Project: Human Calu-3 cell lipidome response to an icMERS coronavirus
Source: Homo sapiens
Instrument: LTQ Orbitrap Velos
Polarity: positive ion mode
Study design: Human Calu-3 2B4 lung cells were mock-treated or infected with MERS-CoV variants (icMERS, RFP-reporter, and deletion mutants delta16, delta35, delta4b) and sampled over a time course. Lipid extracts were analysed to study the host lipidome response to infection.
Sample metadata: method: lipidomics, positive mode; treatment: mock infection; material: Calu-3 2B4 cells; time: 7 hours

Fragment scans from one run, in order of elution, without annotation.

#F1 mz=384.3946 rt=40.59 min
msms = [(374.8172, 4), (367.3678, 47), (366.2667, 92), (356.4163, 12), (343.1506, 8), (338.3163, 27), (337.3584, 19), (336.6712, 8), (328.2374, 5), (326.0863, 7), (324.2316, 15), (323.3362, 100), (313.3137, 5), (310.2726, 14), (299.1128, 5), (297.3593, 5), (272.1837, 8), (269.2464, 4), (257.1517, 5), (255.2361, 18), (244.2159, 5), (207.1576, 4), (199.1287, 4), (175.0591, 28), (169.1211, 4), (155.0747, 4), (123.0873, 5), (102.9773, 32)]

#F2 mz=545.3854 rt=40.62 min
msms = [(536.4878, 5), (529.0751, 8), (528.3690, 18), (527.4052, 100), (510.2714, 8), (509.3165, 11), (503.4610, 9), (501.7692, 11), (499.3742, 8), (489.5109, 8), (488.3777, 6), (487.2409, 32), (485.4015, 14), (484.7147, 4), (461.0277, 5), (460.2238, 15), (457.4367, 6), (448.3874, 4), (427.3352, 7), (417.4057, 9), (414.0294, 5), (406.0256, 4), (361.4257, 7), (333.3178, 6), (297.1929, 9), (295.1991, 4), (262.9604, 4), (231.1449, 5)]

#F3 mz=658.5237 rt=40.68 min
msms = [(641.5501, 7), (630.7020, 6), (547.3213, 4), (546.3995, 100), (476.4881, 6), (475.4085, 47), (138.0495, 4)]

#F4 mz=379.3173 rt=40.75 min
msms = [(362.3833, 15), (361.3114, 100), (335.3235, 4), (333.3182, 8), (323.3260, 5), (322.2648, 4), (321.1180, 3), (319.3602, 9), (305.1687, 4), (295.3473, 7), (291.2776, 5), (267.1245, 6), (253.2577, 5), (239.1423, 4), (235.2949, 5), (197.1758, 6), (193.1797, 3), (183.1940, 5), (151.0662, 4), (137.0902, 5), (123.0632, 9), (109.0987, 6), (95.0720, 3)]

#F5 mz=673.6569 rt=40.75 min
msms = [(639.7633, 8), (587.5942, 6), (547.8163, 6), (544.2020, 6), (529.3608, 8), (348.3236, 100), (261.0869, 6), (218.1974, 5), (192.1590, 6), (184.0735, 65)]

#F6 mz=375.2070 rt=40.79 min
msms = [(357.3714, 11), (320.2076, 16), (319.1646, 100)]

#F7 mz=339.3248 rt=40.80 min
msms = [(339.3235, 100), (322.3211, 3), (285.2789, 82), (267.2682, 30), (265.2525, 5), (249.2585, 10), (247.2422, 3), (181.1592, 3), (163.1486, 4), (153.1272, 3), (151.1481, 6), (149.1328, 5), (139.1117, 4), (137.1326, 12), (135.1168, 4), (125.1322, 4), (125.0961, 3), (123.1168, 23), (121.1014, 3), (111.1167, 17), (109.1011, 38), (103.0750, 3), (97.1010, 28), (95.0853, 42)]

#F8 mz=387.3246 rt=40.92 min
msms = [(369.4272, 9), (243.1302, 6), (219.0422, 7), (217.1957, 3), (201.0778, 100), (172.9970, 10)]

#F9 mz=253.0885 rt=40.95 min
msms = [(236.2274, 15), (235.1019, 100), (234.2758, 4), (225.2170, 6), (217.1979, 13), (210.9887, 50), (207.1410, 5), (197.1138, 4), (196.1846, 13), (195.0519, 68), (192.9538, 31), (178.9683, 4), (177.0332, 5), (153.0595, 4), (151.0414, 4), (147.0414, 4), (138.1064, 5), (123.1077, 5), (111.1498, 6), (109.1060, 3), (95.0142, 5)]

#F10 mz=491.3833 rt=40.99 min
msms = [(474.4152, 24), (473.4940, 100), (455.4719, 7), (449.5459, 5), (447.3406, 4), (445.5336, 9), (433.5286, 22), (432.5267, 11), (431.4026, 26), (429.4371, 7), (419.4900, 10), (418.3415, 3), (417.5081, 7), (416.4354, 3), (407.0095, 3), (401.4874, 7), (399.6646, 4), (394.3681, 4), (389.3199, 3), (379.3674, 3), (375.4114, 5), (372.8418, 5), (357.2963, 4), (333.2966, 6), (309.3202, 4), (227.2491, 6), (165.1639, 3)]

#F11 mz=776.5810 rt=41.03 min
msms = [(758.6262, 57), (614.4208, 4), (591.5972, 27), (577.5956, 22), (512.5056, 3), (183.9717, 100)]

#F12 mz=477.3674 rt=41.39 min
msms = [(468.8593, 9), (461.4752, 6), (460.4571, 52), (459.4417, 100), (451.2889, 4), (445.4545, 8), (442.4510, 5), (435.5163, 6), (433.5238, 5), (432.8057, 4), (421.2703, 9), (420.3751, 7), (419.3281, 16), (418.2807, 12), (417.2964, 18), (415.3403, 8), (411.3102, 4), (392.1426, 4), (353.6726, 6), (337.3250, 5), (307.2298, 3), (295.2291, 3), (283.3205, 4), (209.2503, 3), (193.1132, 4), (165.2014, 4), (151.1284, 6)]

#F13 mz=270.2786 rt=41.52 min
msms = [(253.1885, 100), (252.2281, 78), (235.2940, 17), (228.2159, 12), (226.1032, 10), (212.1920, 7), (210.1208, 8), (206.9462, 3), (193.1339, 6), (188.0075, 9), (185.0046, 6), (180.1519, 4), (165.0252, 3), (153.9179, 6), (138.1197, 14), (131.9798, 3), (124.0801, 5), (111.0887, 4)]

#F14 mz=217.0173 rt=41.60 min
msms = [(199.0226, 49), (198.2318, 6), (194.0878, 6), (189.1452, 5), (175.9565, 26), (175.0166, 11), (173.1359, 59), (159.2025, 6), (157.9875, 16), (157.1211, 100), (155.0576, 53), (147.1460, 6), (140.0169, 3), (129.0264, 8), (115.0245, 10), (111.0092, 14)]

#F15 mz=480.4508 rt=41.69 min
msms = [(472.0798, 7), (463.3039, 100), (462.4170, 87), (461.5084, 7), (445.4334, 9), (438.4076, 4), (436.1527, 6), (435.3795, 22), (434.3937, 9), (425.3780, 4), (424.4807, 5), (423.2646, 13), (422.4713, 12), (421.3304, 7), (420.3260, 10), (417.1611, 5), (406.8747, 6), (405.3254, 4), (398.1375, 4), (383.2981, 7), (367.2176, 4), (354.3492, 5), (317.2675, 4), (308.2187, 4), (255.1406, 4), (187.0266, 5), (143.1101, 4), (140.1014, 22)]

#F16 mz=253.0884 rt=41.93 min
msms = [(235.1895, 100), (225.2549, 6), (217.1666, 27), (211.0553, 68), (196.1685, 15), (194.9515, 62), (193.0645, 40), (179.0779, 3), (178.1256, 5), (177.1189, 4), (175.0842, 6), (169.0290, 5), (165.1730, 6), (161.0843, 3), (153.0326, 3), (150.9677, 7), (149.1253, 3), (147.0624, 3), (138.1379, 11), (109.0731, 5), (95.0919, 5), (59.0261, 29)]

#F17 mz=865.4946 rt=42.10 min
msms = [(847.6492, 7), (527.3190, 5), (510.2848, 25), (509.2464, 100), (464.2794, 9), (463.2799, 47)]

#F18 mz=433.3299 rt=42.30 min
msms = [(415.4120, 4), (307.1680, 30), (293.1512, 32), (289.0789, 100), (275.0649, 84), (148.9492, 10), (141.0429, 80), (127.0169, 79), (99.0200, 21), (85.0595, 50)]

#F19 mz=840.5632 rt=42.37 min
msms = [(840.5714, 51), (831.5880, 6), (823.7253, 7), (822.7084, 28), (806.5341, 14), (783.4147, 7), (782.5815, 8), (781.7153, 8), (780.9020, 8), (761.7822, 4), (755.6063, 11), (753.6129, 13), (699.6644, 4), (682.5494, 5), (655.6191, 100), (653.6639, 4), (641.6387, 6), (633.7005, 4), (629.7792, 6), (602.5013, 4), (540.5349, 4), (513.2668, 4), (510.4689, 8), (485.3910, 5), (463.2778, 4), (438.3859, 9), (437.2661, 21), (207.9660, 6)]

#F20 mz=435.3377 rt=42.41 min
msms = [(418.4095, 29), (417.3474, 100), (379.3137, 9), (377.4385, 34), (375.3226, 8), (325.0015, 8), (322.9690, 31), (309.2690, 21), (308.2921, 13), (295.2451, 13), (291.1550, 60), (290.1922, 46), (289.1560, 11), (277.1430, 49), (276.1573, 42), (275.3235, 17), (171.1010, 35), (164.9520, 8), (154.1404, 13), (142.0984, 33), (141.0750, 36), (129.0338, 9), (128.0541, 30), (127.0811, 47), (100.0796, 9), (99.0721, 11), (86.0592, 21), (85.0983, 26)]

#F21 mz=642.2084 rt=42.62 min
msms = [(630.4050, 3), (625.4552, 19), (624.4148, 38), (623.2332, 4), (607.3200, 21), (593.2252, 100), (592.3275, 27), (584.4523, 8), (577.1033, 4), (519.3002, 4), (445.2138, 43), (371.0845, 73), (355.0865, 60), (311.3328, 4), (223.0511, 13), (206.9842, 7)]

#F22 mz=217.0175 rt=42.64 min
msms = [(199.9131, 7), (199.0074, 49), (175.9730, 29), (174.9723, 8), (173.0022, 50), (161.1466, 6), (159.0348, 6), (157.9047, 8), (157.0636, 100), (155.0382, 39), (147.1154, 4), (130.0219, 3), (128.9507, 3), (115.0272, 4), (111.0452, 7)]

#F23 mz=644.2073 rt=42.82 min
msms = [(627.4915, 21), (626.6093, 20), (625.6284, 9), (618.3907, 3), (609.3486, 19), (608.4987, 7), (595.2189, 100), (586.5922, 7), (579.4010, 4), (559.1569, 3), (447.2151, 21), (446.1671, 5), (445.2065, 8), (373.0625, 19), (372.3233, 8), (371.2737, 20), (357.1727, 19), (356.1693, 7), (355.1629, 10), (318.2360, 3), (225.1292, 4)]

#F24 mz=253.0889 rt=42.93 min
msms = [(248.0527, 7), (236.2012, 19), (235.2185, 16), (235.1665, 11), (221.7925, 8), (211.0296, 10), (196.1696, 82), (195.0356, 22), (193.1324, 8), (192.8425, 8), (178.1595, 10), (168.9842, 100), (138.1283, 14), (132.9630, 19), (116.9680, 24), (108.9266, 35), (100.8935, 7)]

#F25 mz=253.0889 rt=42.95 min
msms = [(236.2030, 15), (235.1443, 100), (218.1013, 6), (217.1358, 18), (211.0638, 49), (207.2023, 9), (197.1844, 5), (196.2284, 20), (195.0844, 74), (194.2392, 5), (193.0549, 38), (189.2367, 4), (179.0906, 5), (178.2044, 9), (177.0721, 9), (175.0094, 4), (169.0796, 8), (165.0536, 4), (151.0924, 6), (139.1648, 6), (138.1224, 6), (137.0696, 5), (129.0633, 5), (123.1652, 4)]

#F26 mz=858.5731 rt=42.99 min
msms = [(858.5801, 100), (849.4648, 17), (841.4206, 37), (840.5373, 78), (815.8021, 14), (814.8569, 31), (812.7561, 19), (800.6283, 22), (799.6612, 72), (798.5359, 45), (792.3072, 14), (785.5439, 15), (771.6118, 88), (760.5584, 18), (718.1422, 14), (703.6265, 18), (673.6923, 82), (659.8014, 79), (651.6066, 21), (602.2853, 14), (588.4442, 15), (556.6678, 26), (534.9669, 17), (530.2673, 19), (516.1894, 15), (503.3442, 63), (391.0313, 15), (184.0562, 19)]

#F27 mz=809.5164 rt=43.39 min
msms = [(793.2928, 6), (767.4582, 18), (545.3086, 5), (502.5840, 6), (370.8249, 5), (313.8271, 5), (304.2041, 5), (262.7317, 5), (245.0912, 6), (226.0201, 9), (225.0673, 5), (185.9902, 13), (185.0766, 14), (184.0732, 100), (167.9797, 30)]

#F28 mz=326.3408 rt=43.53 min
msms = [(318.2616, 5), (310.2306, 5), (309.2140, 29), (308.2457, 100), (298.3633, 7), (291.2702, 11), (290.3359, 13), (285.2253, 5), (284.2467, 12), (281.2740, 5), (268.0940, 6), (267.0124, 31), (266.0445, 27), (252.1833, 14), (250.9553, 99), (245.1627, 20), (243.0157, 6), (211.9260, 7), (174.9785, 14), (167.0894, 5), (97.0781, 5)]

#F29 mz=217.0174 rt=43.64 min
msms = [(199.1328, 66), (181.0911, 9), (176.0504, 22), (175.1900, 17), (173.0573, 59), (158.9154, 4), (157.9082, 9), (157.0231, 100), (155.0540, 66), (128.9902, 11), (124.9807, 6), (121.1316, 3), (115.0338, 5), (111.0607, 4)]

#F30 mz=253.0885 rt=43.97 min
msms = [(236.2375, 11), (235.1481, 100), (225.2736, 4), (217.1730, 14), (211.0421, 82), (196.1667, 18), (195.0216, 65), (193.0015, 40), (189.2342, 4), (179.1364, 7), (178.2047, 5), (177.0775, 3), (169.1833, 5), (165.1568, 4), (151.1168, 5), (138.0937, 7), (109.1060, 4), (59.0473, 28)]

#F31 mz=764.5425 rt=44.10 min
msms = [(746.4443, 14), (623.5206, 72), (480.3727, 4), (409.4498, 4), (339.3062, 7), (267.2198, 4), (183.9571, 100)]

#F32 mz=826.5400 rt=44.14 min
msms = [(667.4844, 6), (634.4313, 4), (627.5313, 20), (607.9949, 4), (605.5500, 17), (557.2003, 6), (552.0217, 4), (343.1962, 5), (341.6907, 4), (294.8321, 6), (286.9441, 5), (275.7905, 4), (231.1216, 4), (222.0140, 38), (184.0734, 100), (120.9650, 9)]

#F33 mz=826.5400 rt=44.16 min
msms = [(809.5829, 8), (808.6348, 42), (790.6205, 4), (768.6666, 5), (767.6140, 7), (766.6635, 4), (752.5948, 4), (740.7501, 3), (728.6843, 5), (725.7088, 12), (723.8327, 5), (641.6440, 7), (627.6121, 100), (470.2653, 4), (222.0298, 8), (183.9997, 6)]

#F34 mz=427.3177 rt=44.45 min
msms = [(410.3892, 8), (409.4595, 84), (406.4230, 4), (385.4012, 8), (371.2646, 14), (367.2540, 19), (365.6534, 4), (357.3682, 5), (355.4251, 9), (353.3226, 11), (339.1580, 6), (329.2486, 4), (315.3115, 21), (297.2957, 7), (295.2592, 5), (287.2527, 34), (283.9578, 4), (269.2664, 100), (259.2055, 5), (243.2436, 4), (239.1071, 4), (233.0931, 4), (221.2291, 4), (217.1593, 5), (203.1829, 5), (185.0734, 4), (129.0349, 19), (111.0441, 5)]

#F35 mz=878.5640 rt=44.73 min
msms = [(861.6945, 8), (860.6589, 44), (849.0694, 5), (842.4211, 10), (835.0793, 4), (820.4781, 8), (819.5747, 24), (818.4636, 7), (801.8525, 4), (793.5151, 5), (791.6758, 6), (790.5969, 4), (736.5944, 3), (721.7492, 4), (717.7022, 4), (702.5594, 3), (697.6994, 8), (693.6011, 4), (685.3878, 6), (679.0846, 6), (637.4344, 4), (621.5862, 6), (605.7161, 10), (593.4340, 4), (577.5648, 6), (504.2979, 7), (419.4193, 4), (286.9455, 100)]

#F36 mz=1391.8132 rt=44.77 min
msms = [(1373.8698, 100), (1370.5615, 20), (1331.6133, 20), (1312.6414, 17), (1306.9026, 25), (1282.0221, 13), (1270.8003, 11), (1245.8068, 25), (1243.3418, 18), (1229.6019, 23), (1228.8069, 22), (1150.0498, 10), (1134.8097, 17), (1066.1595, 20), (1025.8220, 12), (939.8427, 10), (929.7159, 12), (925.5404, 16), (886.9750, 14), (881.7104, 14), (880.6998, 15), (862.9364, 30), (824.6226, 13), (798.4939, 14), (774.0265, 13), (757.7434, 15), (696.9703, 13), (415.3560, 17)]

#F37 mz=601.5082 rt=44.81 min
msms = [(584.5965, 6), (583.4862, 15), (565.5314, 3), (315.2657, 52), (314.2493, 100), (313.2696, 53), (270.2843, 6), (269.2908, 6)]

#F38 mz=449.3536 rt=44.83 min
msms = [(433.2877, 6), (432.4661, 7), (431.4544, 69), (430.8053, 5), (403.4818, 4), (393.2947, 4), (391.4006, 13), (389.2634, 12), (375.3982, 5), (309.2325, 100), (308.2062, 86), (307.2208, 25), (291.1714, 38), (290.2159, 48), (289.1146, 18), (168.0231, 6), (167.0222, 9), (151.1352, 5), (150.0865, 7), (149.0077, 10), (143.1205, 14), (142.0899, 66), (141.1089, 70), (123.1507, 4), (100.0450, 13), (99.0604, 20), (85.0584, 37), (84.0688, 4)]

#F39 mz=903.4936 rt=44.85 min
msms = [(818.6256, 3), (647.3439, 6), (639.6187, 5), (286.9447, 100)]

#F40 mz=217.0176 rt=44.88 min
msms = [(200.0018, 11), (199.1553, 81), (198.2027, 4), (175.9799, 44), (175.1038, 7), (174.1246, 4), (173.0062, 92), (161.0735, 8), (157.9939, 22), (157.0359, 100), (155.0183, 68), (147.1134, 6), (137.1157, 6), (134.9926, 7), (115.0106, 10), (114.1159, 13), (111.0998, 5), (104.9351, 8), (83.0959, 7)]

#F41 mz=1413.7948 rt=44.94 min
msms = [(1413.8042, 100), (1267.8420, 3), (1266.8396, 5), (901.7435, 2), (697.4034, 1), (696.3721, 1)]

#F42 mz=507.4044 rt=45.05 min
msms = [(498.1749, 6), (496.2272, 5), (490.5359, 21), (489.4521, 100), (488.4002, 5), (477.3693, 4), (471.6736, 7), (461.5234, 5), (453.5164, 5), (449.8360, 19), (447.4647, 10), (434.4011, 3), (431.4367, 4), (419.4094, 6), (409.3105, 7), (405.4041, 6), (367.2392, 5), (329.2628, 7), (321.2758, 4), (253.2412, 9), (225.0255, 4)]

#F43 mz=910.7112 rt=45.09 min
msms = [(904.4998, 31), (903.5921, 10), (899.5817, 18), (893.6885, 32), (892.7568, 100), (891.5382, 25), (874.7195, 38), (868.7603, 24), (850.5162, 15), (826.7599, 15), (826.0070, 12), (820.4916, 15), (809.1022, 16), (786.7968, 10), (753.1046, 11), (737.6147, 11), (727.5996, 20), (726.0361, 21), (721.5120, 12), (711.6967, 11), (705.0049, 11), (698.6922, 12), (650.6866, 88), (649.7106, 26), (626.7094, 13), (606.5708, 17), (492.4709, 11), (339.4118, 14)]

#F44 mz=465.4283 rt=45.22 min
msms = [(447.4109, 9), (411.3676, 21), (393.3595, 100), (375.3723, 40), (357.3266, 4), (297.3295, 3)]

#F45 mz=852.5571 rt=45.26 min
msms = [(835.6398, 9), (834.6094, 100), (808.6139, 10), (802.8432, 5), (796.6696, 14), (793.7212, 25), (767.6447, 10), (766.7833, 6), (765.5772, 67), (751.4637, 8), (724.9048, 10), (713.2591, 5), (711.6906, 5), (700.6014, 6), (667.8384, 12), (653.6852, 34), (652.5765, 5), (635.5569, 4), (571.6201, 6), (559.5993, 6), (548.1901, 4), (528.6514, 8), (454.4792, 5), (357.2237, 5), (287.0474, 7), (280.2978, 6), (207.9027, 6), (183.9968, 41)]

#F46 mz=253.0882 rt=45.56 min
msms = [(236.1923, 16), (235.1793, 100), (225.2715, 7), (210.9843, 56), (207.2216, 12), (197.1960, 4), (196.2309, 18), (195.0771, 79), (193.1291, 38), (191.0913, 4), (189.1963, 3), (178.2271, 3), (174.9485, 5), (168.9815, 6), (153.1501, 4), (151.1419, 5), (147.1365, 4), (138.1267, 8), (137.0896, 8), (122.9948, 8), (95.0739, 4), (59.0712, 40)]

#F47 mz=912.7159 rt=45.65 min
msms = [(903.2878, 24), (895.2235, 100), (894.3472, 63), (854.5645, 64), (853.3250, 75), (852.2569, 25), (833.4634, 20), (828.4667, 47), (827.6191, 69), (826.6566, 24), (825.6575, 77), (824.4013, 21), (811.2064, 24), (750.7794, 30), (739.4893, 23), (727.7011, 21), (700.5331, 63), (683.1554, 23), (656.9843, 21), (637.7515, 27), (630.2756, 25), (623.5238, 19), (548.2779, 26), (343.2088, 21), (287.0556, 37), (255.1609, 33), (227.1866, 19), (221.1219, 27)]

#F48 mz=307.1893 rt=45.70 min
msms = [(289.1342, 25), (250.9193, 4), (166.9719, 37), (148.9474, 100), (141.0120, 22), (99.0146, 10), (85.0079, 19)]

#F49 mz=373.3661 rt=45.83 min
msms = [(357.1496, 4), (356.2893, 7), (355.3259, 93), (354.6973, 11), (337.3066, 3), (315.1473, 4), (297.1961, 3), (284.2125, 3), (281.3119, 10), (211.2202, 4), (197.1552, 3), (141.0762, 4), (113.1262, 4), (99.1015, 5), (92.9567, 100), (85.1187, 5), (74.9877, 5)]

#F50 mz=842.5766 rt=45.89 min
msms = [(825.6757, 23), (824.7241, 55), (806.8557, 11), (788.1201, 12), (786.4431, 10), (783.7159, 15), (782.7798, 15), (757.6126, 12), (755.5992, 15), (741.6110, 14), (723.7341, 12), (713.2924, 9), (700.7036, 13), (680.5375, 9), (662.5681, 19), (657.7441, 100), (643.7532, 9), (630.6194, 8), (622.6436, 10), (586.4006, 9), (570.6362, 14), (518.4637, 12), (500.5804, 17), (487.4034, 21), (469.5511, 10), (463.3176, 15), (393.1932, 16), (184.1332, 14)]

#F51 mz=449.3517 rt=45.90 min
msms = [(432.4948, 4), (431.4172, 24), (430.5028, 4), (407.4237, 4), (391.4508, 4), (309.1887, 47), (308.1774, 39), (307.1874, 11), (291.1083, 88), (290.1154, 84), (289.0260, 47), (149.9864, 4), (148.9781, 5), (143.0492, 19), (142.0576, 79), (141.0217, 100), (100.0844, 18), (99.0261, 35), (86.0926, 18), (85.0321, 40)]
